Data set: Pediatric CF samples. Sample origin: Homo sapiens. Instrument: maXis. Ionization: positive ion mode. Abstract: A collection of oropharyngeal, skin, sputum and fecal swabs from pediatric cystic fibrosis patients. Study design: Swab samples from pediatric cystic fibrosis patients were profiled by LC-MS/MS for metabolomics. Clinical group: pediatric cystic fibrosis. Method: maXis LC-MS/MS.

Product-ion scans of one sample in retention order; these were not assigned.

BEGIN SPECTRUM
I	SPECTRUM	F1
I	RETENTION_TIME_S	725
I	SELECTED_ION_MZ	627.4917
   Ion m/z  INTENSITY
=====================
  319.1867        999
  343.2260        452
  627.4995        299
  625.4980        274
  283.2617        202
  372.2485        140
  329.2029        129
   77.0402        125
  623.9252        113
  288.9418        108
  317.1727        103
  369.2370         91
  228.1254         89
  343.3174         86
END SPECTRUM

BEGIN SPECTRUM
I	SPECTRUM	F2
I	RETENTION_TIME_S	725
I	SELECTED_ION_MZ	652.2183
   Ion m/z  INTENSITY
=====================
  337.1025        999
  338.1134        173
  649.1055        106
  648.7765        101
  648.4503         66
  649.7719         64
  649.5555         42
  337.0619         41
  279.1947         40
  175.1297         40
  650.4724         39
  416.9614         36
  648.1016         36
  281.1295         35
END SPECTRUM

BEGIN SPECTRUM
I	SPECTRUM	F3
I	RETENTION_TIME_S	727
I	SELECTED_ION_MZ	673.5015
   Ion m/z  INTENSITY
=====================
  283.2617        999
  671.5211        369
  673.4999        354
  307.2632        227
  345.2392        222
  649.1016        217
  281.1339        209
  387.2494        208
  671.5900        201
  602.5043        197
  385.2349        164
  361.2493        145
  284.2751        143
  670.4880        125
END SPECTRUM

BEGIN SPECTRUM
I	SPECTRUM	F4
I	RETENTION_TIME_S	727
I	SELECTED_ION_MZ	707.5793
   Ion m/z  INTENSITY
=====================
  707.5803        999
  365.1335        602
  366.1374        139
  309.2729        116
  705.5037        105
  311.2903        103
  184.0706        100
  310.2832         76
  704.5995         75
  312.2986         68
  313.3033         63
  223.0692         57
  395.2535         57
  149.1354         56
END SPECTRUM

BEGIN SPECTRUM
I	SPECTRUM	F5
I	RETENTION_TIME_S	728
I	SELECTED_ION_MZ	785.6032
   Ion m/z  INTENSITY
=====================
  184.0725        999
  785.6059        708
  783.6281        277
  782.6027        189
  781.5910        183
  256.2437        143
  255.2294        139
  783.5366        136
  720.6106        117
  781.6779        117
  783.8705        117
  429.2804        112
  169.1022        102
  732.6304         91
END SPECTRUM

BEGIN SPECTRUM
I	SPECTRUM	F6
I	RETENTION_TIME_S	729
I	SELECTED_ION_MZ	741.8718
   Ion m/z  INTENSITY
=====================
  175.1318        999
  117.0906        798
  233.1738        776
  447.2933        688
  679.4578        552
  737.5010        534
  291.2150        479
  505.3321        471
  157.1201        435
  186.1236        423
  389.2478        404
  215.1445        398
  563.3760        396
  115.0749        372
END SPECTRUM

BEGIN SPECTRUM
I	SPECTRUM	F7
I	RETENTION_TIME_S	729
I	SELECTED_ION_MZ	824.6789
   Ion m/z  INTENSITY
=====================
  255.2309        999
  822.5587        255
  256.2336        215
  754.5334        102
  283.2559         98
  822.2248         88
  821.6455         78
  438.2846         71
  297.2783         65
  309.2826         65
  313.2007         63
  822.8965         63
  284.2622         62
  632.4449         58
END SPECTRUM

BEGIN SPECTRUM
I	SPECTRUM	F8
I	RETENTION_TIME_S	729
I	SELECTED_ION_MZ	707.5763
   Ion m/z  INTENSITY
=====================
  707.5796        999
  365.1336        749
  366.1404        180
  311.2891        167
  309.2803         95
  310.2798         90
  184.0744         90
  339.3249         75
  367.1396         72
  312.3023         62
  704.5390         59
  453.3031         59
  359.2423         58
  395.2683         57
END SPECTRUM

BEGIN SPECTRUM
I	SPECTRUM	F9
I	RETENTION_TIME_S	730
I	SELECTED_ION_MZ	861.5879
   Ion m/z  INTENSITY
=====================
  792.5954        999
  793.5950        660
  861.5895         94
  794.6038         87
  139.1056         69
  859.7031         64
  327.2097         60
  555.8682         57
  814.5845         54
  239.1234         52
  233.1841         51
  857.6453         49
  171.1261         48
  197.1131         48
END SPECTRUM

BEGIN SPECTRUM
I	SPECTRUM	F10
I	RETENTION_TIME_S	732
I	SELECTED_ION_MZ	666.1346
   Ion m/z  INTENSITY
=====================
  663.5515        999
  664.5535        515
  511.4044         75
  365.1286         71
  621.4106         59
  447.2974         51
  512.4102         48
  117.0901         45
  389.2471         45
  561.3615         44
  186.1236         41
  233.1746         38
   99.0835         37
  173.1147         37
END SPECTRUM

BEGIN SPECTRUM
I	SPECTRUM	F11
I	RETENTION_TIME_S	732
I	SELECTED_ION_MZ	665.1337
   Ion m/z  INTENSITY
=====================
  663.5504        999
  233.1727         72
  175.1312         65
  117.0903         56
  447.2902         51
  563.3804         44
  365.1355         36
  663.4847         35
  503.3222         31
  438.7899         30
  622.4321         30
  663.4399         27
  389.2579         27
  331.2120         27
END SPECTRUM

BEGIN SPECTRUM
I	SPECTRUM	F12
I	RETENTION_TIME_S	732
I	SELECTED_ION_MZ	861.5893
   Ion m/z  INTENSITY
=====================
  792.5918        999
  793.5980        718
  467.3034        175
  157.1218        136
  857.6538        126
  861.5972        117
  859.6219         91
  858.6888         87
  671.4473         85
  680.6180         79
  794.5912         79
  175.1374         71
  278.2399         68
  815.5753         67
END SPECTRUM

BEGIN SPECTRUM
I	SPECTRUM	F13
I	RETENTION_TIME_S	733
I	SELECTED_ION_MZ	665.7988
   Ion m/z  INTENSITY
=====================
  663.5507        999
  563.3770         80
  447.2889         69
  389.2506         60
  233.1748         57
  365.1317         57
  505.3247         50
  503.3170         45
  291.2169         41
  619.4009         40
  445.2713         38
  331.2083         36
  215.1428         34
  325.1938         31
END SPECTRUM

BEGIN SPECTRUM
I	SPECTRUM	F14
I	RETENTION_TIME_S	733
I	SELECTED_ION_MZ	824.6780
   Ion m/z  INTENSITY
=====================
  255.2311        999
  822.5654        201
  824.6755        174
  822.8899        148
  822.2316        145
  821.6265        125
  283.2596         81
  298.2820         80
  284.2639         79
  145.1017         77
  822.9354         70
  351.2201         65
  554.3678         64
  822.6696         63
END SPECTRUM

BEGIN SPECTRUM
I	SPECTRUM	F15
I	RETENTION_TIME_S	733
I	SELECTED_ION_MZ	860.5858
   Ion m/z  INTENSITY
=====================
  792.5913        999
  793.5963        471
  794.6135        105
  858.6320         98
  857.6530         94
  233.1654         76
  117.0937         75
  145.1064         75
  425.3870         68
  135.1165         56
  380.7384         56
  426.3789         55
  858.5377         53
  583.3735         53
END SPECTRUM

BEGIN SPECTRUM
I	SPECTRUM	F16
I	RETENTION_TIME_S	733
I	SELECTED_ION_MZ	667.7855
   Ion m/z  INTENSITY
=====================
  664.5541        999
  665.5604        851
  365.1349        368
  667.7865        296
  447.2957        196
  621.4153        170
  233.1742        147
  602.5128        143
  390.2546        136
  466.2985        124
  564.3843        119
  215.1403        113
  408.7628        110
  175.1373        103
END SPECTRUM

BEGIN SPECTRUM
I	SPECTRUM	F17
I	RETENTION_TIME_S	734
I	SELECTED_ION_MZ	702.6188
   Ion m/z  INTENSITY
=====================
  309.2784        999
  310.2744        162
  311.2892        159
  699.5604        145
  365.1379        105
  700.5350         98
  226.9543         83
  699.5095         69
  157.0892         52
  120.0879         51
  305.9394         49
  645.3830         49
  359.2251         48
  388.2461         48
END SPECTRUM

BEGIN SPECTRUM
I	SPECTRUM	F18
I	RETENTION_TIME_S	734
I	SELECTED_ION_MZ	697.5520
   Ion m/z  INTENSITY
=====================
  697.5499        999
  695.5817        815
  415.2820        140
  255.2354        135
  411.2415        117
  694.5820        101
  281.1555         92
  123.1151         87
  645.5038         85
  695.9684         84
  352.8863         83
  414.2702         82
  201.1609         76
  331.2283         76
END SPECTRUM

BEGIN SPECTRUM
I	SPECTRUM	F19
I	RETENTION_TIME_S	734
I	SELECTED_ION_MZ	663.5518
   Ion m/z  INTENSITY
=====================
  663.5492        999
  311.2918        120
  447.2879         78
  505.3343         76
  117.0899         65
  467.3049         59
  389.2455         49
  621.4140         49
  310.2814         48
  563.3741         44
  312.2919         44
  309.2749         39
  313.1953         34
  175.1301         30
END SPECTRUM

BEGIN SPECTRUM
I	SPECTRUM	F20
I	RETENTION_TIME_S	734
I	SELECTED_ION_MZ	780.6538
   Ion m/z  INTENSITY
=====================
  255.2305        999
  184.0728        119
  780.6565        107
  256.2316        103
  146.9787         93
  283.2593         75
  597.4759         68
  721.4753         59
  777.6039         57
  297.2755         44
  497.3627         40
  151.1112         35
  778.5839         34
  723.4865         33
END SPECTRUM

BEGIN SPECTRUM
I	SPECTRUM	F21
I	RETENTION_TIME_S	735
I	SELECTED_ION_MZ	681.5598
   Ion m/z  INTENSITY
=====================
  365.1348        999
  681.5623        761
  337.1020        705
  338.1089        258
  366.1409        227
  679.5533        122
  397.2668         95
  664.6177         80
  161.1308         58
  207.1422         56
  398.2732         56
  665.6259         50
  117.0709         45
  665.5898         45
END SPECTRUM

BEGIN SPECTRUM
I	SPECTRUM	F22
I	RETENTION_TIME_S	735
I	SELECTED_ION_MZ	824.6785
   Ion m/z  INTENSITY
=====================
  255.2289        999
  283.2614        337
  824.6718        328
  177.1109        165
  554.8680        163
  297.2807        150
  256.2333        144
  117.0901        136
  526.8519        115
  822.5842        112
  821.5452        105
  432.1808        100
  298.2792         97
  199.1472         94
END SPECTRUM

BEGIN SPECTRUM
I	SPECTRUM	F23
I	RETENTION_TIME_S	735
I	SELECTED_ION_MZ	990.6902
   Ion m/z  INTENSITY
=====================
  987.7056        999
  988.2087        717
  988.7036        694
  990.6835        494
  273.1823        432
  989.1715        410
  987.1979        349
  795.5374        301
  157.1198        296
  215.1417        288
  621.4177        276
  737.4949        270
  986.6852        266
  117.0908        265
END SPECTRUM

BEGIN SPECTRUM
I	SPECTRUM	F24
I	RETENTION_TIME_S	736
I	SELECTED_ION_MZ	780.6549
   Ion m/z  INTENSITY
=====================
  255.2311        999
  256.2359        184
  184.0728        109
  721.4708         72
  722.4804         72
  146.9788         53
  283.2620         53
  778.5816         52
  597.4851         45
  387.3000         43
  183.2186         38
  777.6122         34
  166.1235         34
  380.7528         34
END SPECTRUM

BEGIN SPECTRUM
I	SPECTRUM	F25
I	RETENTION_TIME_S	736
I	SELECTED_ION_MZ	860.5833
   Ion m/z  INTENSITY
=====================
  792.5947        999
  793.5950        431
  794.6075        165
  681.6301        122
  438.2852        115
  496.8290        109
  418.2841        101
  795.5626        100
  135.1218         99
  583.3821         94
  857.6264         93
  166.1297         92
  468.2982         91
  814.5803         90
END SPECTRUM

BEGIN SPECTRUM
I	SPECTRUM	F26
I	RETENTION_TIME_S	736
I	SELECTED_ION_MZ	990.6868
   Ion m/z  INTENSITY
=====================
  987.7037        999
  988.6982        989
  990.6858        823
  988.2068        763
  679.4575        607
  989.1808        531
  117.0902        491
  987.1991        387
  115.0745        348
  563.3716        338
  986.6914        278
  157.1234        271
  244.1610        251
  273.1830        249
END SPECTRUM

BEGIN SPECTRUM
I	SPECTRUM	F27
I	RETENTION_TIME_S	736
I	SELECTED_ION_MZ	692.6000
   Ion m/z  INTENSITY
=====================
  255.2288        999
  283.2636        243
  689.5040        155
  297.2780        141
  405.2462        112
  690.5616        105
  439.3122        104
  227.1676        103
  690.5101        100
  435.2881         95
  256.2358         93
  668.1157         90
  239.1528         86
  411.2835         83
END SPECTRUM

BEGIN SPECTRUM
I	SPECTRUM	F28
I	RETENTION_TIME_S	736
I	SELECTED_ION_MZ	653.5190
   Ion m/z  INTENSITY
=====================
  337.1023        999
  653.5280        228
  369.2410        203
  338.1036        160
  343.2255        101
  651.5475         84
  370.2422         66
  397.2702         55
  651.5050         55
  367.2161         51
  339.1059         50
  309.2770         43
  255.2319         40
   81.0827         38
END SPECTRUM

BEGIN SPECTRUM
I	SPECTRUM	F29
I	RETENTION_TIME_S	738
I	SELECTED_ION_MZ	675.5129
   Ion m/z  INTENSITY
=====================
  283.2605        999
  365.1353        720
  675.5109        709
  337.1031        464
  284.2653        337
  387.2558        223
  563.3864        176
  388.2584        139
  673.5348        139
  389.2183        135
  226.9501        130
  672.5198        119
  135.1154         97
  673.4955         95
END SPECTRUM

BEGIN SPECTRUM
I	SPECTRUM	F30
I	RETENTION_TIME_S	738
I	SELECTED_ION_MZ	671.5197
   Ion m/z  INTENSITY
=====================
  387.2494        999
  667.7878        756
  671.5250        560
  668.4629        502
  668.1177        375
  281.1364        335
  263.1246        329
  388.2484        263
  602.5091        259
  668.8016        205
  563.3834        160
  235.1274        156
  669.5113        147
  309.2808        141
END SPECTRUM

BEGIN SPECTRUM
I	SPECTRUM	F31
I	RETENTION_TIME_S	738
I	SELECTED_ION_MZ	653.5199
   Ion m/z  INTENSITY
=====================
  337.1039        999
  653.5294        301
  338.1076        219
  651.5666        137
  343.2251        107
  651.5284         88
  155.1034         65
  525.3400         61
  369.2306         54
  339.1058         54
  117.0872         44
  649.4018         42
  256.2326         42
  101.0968         41
END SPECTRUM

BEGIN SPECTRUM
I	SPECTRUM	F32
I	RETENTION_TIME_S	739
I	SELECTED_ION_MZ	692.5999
   Ion m/z  INTENSITY
=====================
  255.2316        999
  283.2610        277
  256.2333        181
  689.5229        167
  297.2714         98
  410.2689         65
  325.2089         64
  387.3099         61
  667.4825         59
  284.2630         56
  443.4233         56
  467.3063         56
  197.1490         55
  157.1106         54
END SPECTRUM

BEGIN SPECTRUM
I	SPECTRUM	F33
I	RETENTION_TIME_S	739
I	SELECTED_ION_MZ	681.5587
   Ion m/z  INTENSITY
=====================
  365.1345        999
  337.0994        519
  681.5637        429
  366.1371        213
  679.5709         91
  677.5643         50
  280.2683         47
  151.1124         46
  338.1080         46
  285.2723         40
  399.2133         40
  384.3848         37
  367.1422         36
  275.2080         36
END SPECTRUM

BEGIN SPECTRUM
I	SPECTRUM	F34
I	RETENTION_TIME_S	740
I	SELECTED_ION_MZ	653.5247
   Ion m/z  INTENSITY
=====================
  337.1050        999
  653.5269        280
  651.5430        155
  338.1069        135
  369.2361         80
  371.2579         76
  343.1802         56
  141.0943         39
  650.5779         36
  343.2254         35
  395.2963         33
  591.3764         32
  339.1656         31
  373.2266         30
END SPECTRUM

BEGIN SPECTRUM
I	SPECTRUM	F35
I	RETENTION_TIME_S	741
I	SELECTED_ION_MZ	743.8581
   Ion m/z  INTENSITY
=====================
  741.5853        999
  175.1317        689
  505.3317        418
  621.4185        407
  117.0893        361
  389.2504        347
  563.3745        335
  291.2149        306
  233.1728        303
  380.2442        298
  157.1215        296
  409.2665        291
  186.1259        283
  679.4617        279
END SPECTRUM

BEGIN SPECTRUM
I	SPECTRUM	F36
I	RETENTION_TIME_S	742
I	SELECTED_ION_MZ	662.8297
   Ion m/z  INTENSITY
=====================
  233.1742        999
  505.3328        994
  175.1329        739
  563.3737        605
  309.2754        541
  117.0906        506
  621.4188        475
  389.2527        466
  310.2819        439
  311.2895        368
  349.2586        361
  447.2892        361
  291.2164        310
  313.2017        254
END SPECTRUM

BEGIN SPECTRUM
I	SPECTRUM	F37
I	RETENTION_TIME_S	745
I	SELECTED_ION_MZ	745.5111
   Ion m/z  INTENSITY
=====================
  233.1727        999
  745.5154        995
  743.5884        899
  505.3354        797
  117.0906        677
  741.5870        584
  496.3266        551
  742.5946        516
  679.4562        488
  737.5045        482
  409.2611        477
  563.3762        464
  447.2920        455
  175.1350        433
END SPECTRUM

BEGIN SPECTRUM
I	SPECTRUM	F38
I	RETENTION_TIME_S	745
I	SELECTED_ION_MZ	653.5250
   Ion m/z  INTENSITY
=====================
  337.1022        999
  653.5331        431
  338.1089        286
  369.2435        205
  651.5488        112
  117.0897        103
  370.2439         68
  343.2243         67
  344.2205         59
  371.2456         52
  343.1902         47
  341.2084         46
  115.0742         44
  159.1361         44
END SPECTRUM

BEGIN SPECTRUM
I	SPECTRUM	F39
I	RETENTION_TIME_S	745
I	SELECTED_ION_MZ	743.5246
   Ion m/z  INTENSITY
=====================
  741.5831        999
  233.1756        702
  117.0902        671
  175.1324        639
  186.1247        403
  447.2886        358
  505.3322        336
  737.5040        322
  563.3751        314
  291.2141        299
  409.2685        296
  679.4557        278
  621.4237        232
  157.1191        230
END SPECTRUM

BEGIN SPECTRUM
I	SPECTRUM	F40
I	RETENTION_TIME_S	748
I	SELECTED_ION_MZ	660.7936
   Ion m/z  INTENSITY
=====================
  309.2770        999
  233.1729        518
  117.0900        502
  505.3323        397
  175.1316        375
  447.2897        340
  389.2468        292
  621.4171        272
  157.1205        224
  563.3755        218
  311.2961        176
  291.2155        166
  115.0768        158
  215.1619        146
END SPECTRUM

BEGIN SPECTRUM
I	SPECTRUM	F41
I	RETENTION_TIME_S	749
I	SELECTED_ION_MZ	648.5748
   Ion m/z  INTENSITY
=====================
  337.1025        999
  255.2310        837
  256.2328        205
  338.1127        180
  283.2618        170
  297.2780        108
  307.1896         90
  284.2689         59
  645.4926         58
  297.2523         57
  583.3881         55
  241.1431         54
  251.1242         54
  233.1634         48
END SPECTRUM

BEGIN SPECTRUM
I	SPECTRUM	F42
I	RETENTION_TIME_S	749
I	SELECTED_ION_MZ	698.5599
   Ion m/z  INTENSITY
=====================
  698.5673        999
  695.5760        282
  696.5805        172
  226.9540        135
  344.2271        118
  695.5085        117
  100.1151        109
  309.2778        104
  631.4648         99
  227.1674         97
  189.1644         90
  696.5313         84
  696.4843         77
  207.1325         77
END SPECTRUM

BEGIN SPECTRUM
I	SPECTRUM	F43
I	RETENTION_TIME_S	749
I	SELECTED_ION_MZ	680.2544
   Ion m/z  INTENSITY
=====================
  365.1364        999
  337.1031        522
  366.1404        226
  283.2606        102
  338.1086         93
  367.1344         67
  243.0973         52
  677.6058         49
  664.6299         43
  115.0744         38
  583.8078         35
  464.2665         34
  215.1443         32
  339.1073         32
END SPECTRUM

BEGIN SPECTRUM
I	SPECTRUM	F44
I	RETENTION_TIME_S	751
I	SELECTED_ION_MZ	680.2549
   Ion m/z  INTENSITY
=====================
  365.1338        999
  337.1035        341
  366.1391        223
  338.1112        163
  678.5956         46
  226.9508         43
  283.2536         40
  677.5480         40
  677.4884         39
  398.3162         38
  111.0803         37
  406.3637         33
  275.1583         33
  554.8666         30
END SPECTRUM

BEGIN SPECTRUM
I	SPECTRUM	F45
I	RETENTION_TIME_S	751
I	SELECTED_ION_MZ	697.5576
   Ion m/z  INTENSITY
=====================
  697.5544        999
  695.5767        211
  256.2315         68
  255.2330         49
  387.2457         49
  226.9490         41
  307.2690         36
  561.5096         35
  385.2395         28
  680.6154         28
  695.9809         26
  359.2204         26
   81.0724         24
  694.5958         24
END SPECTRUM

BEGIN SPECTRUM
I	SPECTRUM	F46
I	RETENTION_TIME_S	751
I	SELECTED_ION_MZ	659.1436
   Ion m/z  INTENSITY
=====================
  309.2770        999
  175.1299        461
  117.0895        366
  233.1717        304
  310.2759        274
  311.2912        263
  657.5038        244
  563.3727        224
  505.3311        212
  447.2905        201
  157.1238        188
  313.2041        151
  283.2566        149
  621.4335        140
END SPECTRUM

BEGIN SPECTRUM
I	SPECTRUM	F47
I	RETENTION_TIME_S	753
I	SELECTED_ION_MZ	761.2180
   Ion m/z  INTENSITY
=====================
  184.0731        999
  759.5721        438
  758.5734        377
  233.1710        295
  115.0735        226
  438.2903        193
  117.0902        179
  157.1199        146
  244.1654        122
  175.1320        120
  389.2483        119
  447.2915        118
  226.9546        115
  273.1825        114
END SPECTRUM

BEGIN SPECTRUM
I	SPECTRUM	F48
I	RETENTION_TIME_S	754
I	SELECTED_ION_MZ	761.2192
   Ion m/z  INTENSITY
=====================
  184.0729        999
  758.5621        649
  233.1747        517
  759.5784        482
  175.1306        328
  737.5010        245
  244.1651        239
  117.0903        227
  157.1203        168
  505.3344        164
  447.2910        163
  503.3155        151
  679.4720        148
  389.2480        142
END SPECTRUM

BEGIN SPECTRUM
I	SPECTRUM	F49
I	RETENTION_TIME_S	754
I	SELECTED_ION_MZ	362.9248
   Ion m/z  INTENSITY
=====================
  163.0753        999
  105.0314        479
  106.0356        410
  158.9642        383
  243.0980        350
  164.0845        172
   77.0407        162
  163.1038        136
   90.9744        134
  188.0921        126
  106.0187        113
  107.0414        112
  262.1327        112
  236.1619        111
END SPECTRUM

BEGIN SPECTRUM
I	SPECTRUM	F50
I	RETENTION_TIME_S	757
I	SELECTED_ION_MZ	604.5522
   Ion m/z  INTENSITY
=====================
  255.2310        999
  365.1338        174
  284.2693        111
  319.2209         85
  256.2367         77
  419.2480         75
  126.1371         67
  109.0668         64
  281.2466         59
  183.1067         58
  278.2357         57
  223.2020         56
  205.0490         55
  525.3549         54
END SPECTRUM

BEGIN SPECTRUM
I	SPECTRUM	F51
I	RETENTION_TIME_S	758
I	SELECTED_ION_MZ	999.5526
   Ion m/z  INTENSITY
=====================
  337.1028        999
  338.1074        169
  685.4363        128
  339.1108         48
  686.4329         45
  997.7009         23
END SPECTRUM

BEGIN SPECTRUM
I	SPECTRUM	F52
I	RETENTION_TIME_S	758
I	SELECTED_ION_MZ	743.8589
   Ion m/z  INTENSITY
=====================
  741.5840        999
  117.0931        404
  741.5213        271
  157.1203        260
  438.7833        211
  305.8724        204
  503.3094        204
  737.5088        188
  447.2896        182
  244.1660        177
  166.1263        175
  367.2687        174
  115.0732        171
  322.2025        167
END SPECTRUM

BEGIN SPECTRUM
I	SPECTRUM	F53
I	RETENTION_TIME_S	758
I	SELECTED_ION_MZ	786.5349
   Ion m/z  INTENSITY
=====================
  124.0864        999
  184.0722        431
  125.0975        195
  783.5906        117
  784.6075         89
  307.2619         63
  263.2509         37
  764.1912         37
  664.4413         36
  262.2546         36
  491.3434         35
  371.2437         35
  111.0824         34
  285.0267         33
END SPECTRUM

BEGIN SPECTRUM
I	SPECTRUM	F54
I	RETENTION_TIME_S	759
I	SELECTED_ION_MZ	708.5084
   Ion m/z  INTENSITY
=====================
  607.3864        999
  365.1330        758
  551.3259        709
  495.2675        587
  663.4475        550
  552.3288        421
  664.4537        325
  608.3962        289
  496.2711        250
  366.1381        216
  706.5807        167
  153.0888        147
  297.1703        126
  705.5577         89
END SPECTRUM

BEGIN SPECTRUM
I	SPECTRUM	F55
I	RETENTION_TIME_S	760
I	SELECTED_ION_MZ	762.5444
   Ion m/z  INTENSITY
=====================
  233.1742        999
  175.1328        830
  117.0894        764
  664.4514        719
  184.0682        704
  100.1116        626
   97.0741        418
  215.1442        413
  759.5812        397
  447.2973        387
  737.5008        376
  505.3391        373
  234.1712        320
  563.3669        308
END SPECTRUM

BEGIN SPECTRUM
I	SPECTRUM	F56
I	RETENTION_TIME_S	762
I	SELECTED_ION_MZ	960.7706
   Ion m/z  INTENSITY
=====================
  309.2757        999
  310.2830        367
  226.9495        199
  960.7707        123
  685.4220         56
  108.0880         55
  296.1506         51
  177.1634         47
  958.6517         45
  243.9461         43
  365.1522         43
  616.3620         43
  269.2261         42
  359.2595         42
END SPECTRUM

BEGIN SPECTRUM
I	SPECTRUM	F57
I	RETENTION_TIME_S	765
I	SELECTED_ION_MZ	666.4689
   Ion m/z  INTENSITY
=====================
  663.5506        999
  117.0916        938
  447.2922        799
  551.3242        785
  389.2492        743
  607.3933        709
  175.1320        662
  563.3730        660
  505.3313        654
  233.1741        646
  608.3915        519
  621.4159        475
  664.5551        462
  186.1229        457
END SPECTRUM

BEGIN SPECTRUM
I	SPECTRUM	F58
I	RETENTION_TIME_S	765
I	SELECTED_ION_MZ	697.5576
   Ion m/z  INTENSITY
=====================
  697.5577        999
  695.5773        361
  307.2603        151
  255.2307         73
  131.0859         72
  694.6175         68
  257.2358         65
  284.2633         64
  413.2650         63
  385.2522         61
  635.4960         59
  401.2479         57
  329.1831         55
  197.0081         49
END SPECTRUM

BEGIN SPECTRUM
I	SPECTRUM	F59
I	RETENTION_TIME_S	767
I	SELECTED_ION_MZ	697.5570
   Ion m/z  INTENSITY
=====================
  697.5590        999
  695.5847        453
  307.2662        143
  257.2399         85
  256.2350         72
  695.4893         70
  672.4663         67
  677.1160         61
  255.2321         58
  145.1038         56
  239.1186         56
  179.1069         54
  403.2718         53
  180.1530         51
END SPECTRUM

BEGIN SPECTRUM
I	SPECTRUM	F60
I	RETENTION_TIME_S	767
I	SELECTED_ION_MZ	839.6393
   Ion m/z  INTENSITY
=====================
  839.6396        999
  233.1728        307
  837.7079        268
  836.7213        267
  837.6483        242
  836.6184        172
  213.1640        171
  679.4683        152
  269.2411        148
  362.2574        148
  175.1322        139
  117.0903        132
  431.9112        132
  115.0748        121
END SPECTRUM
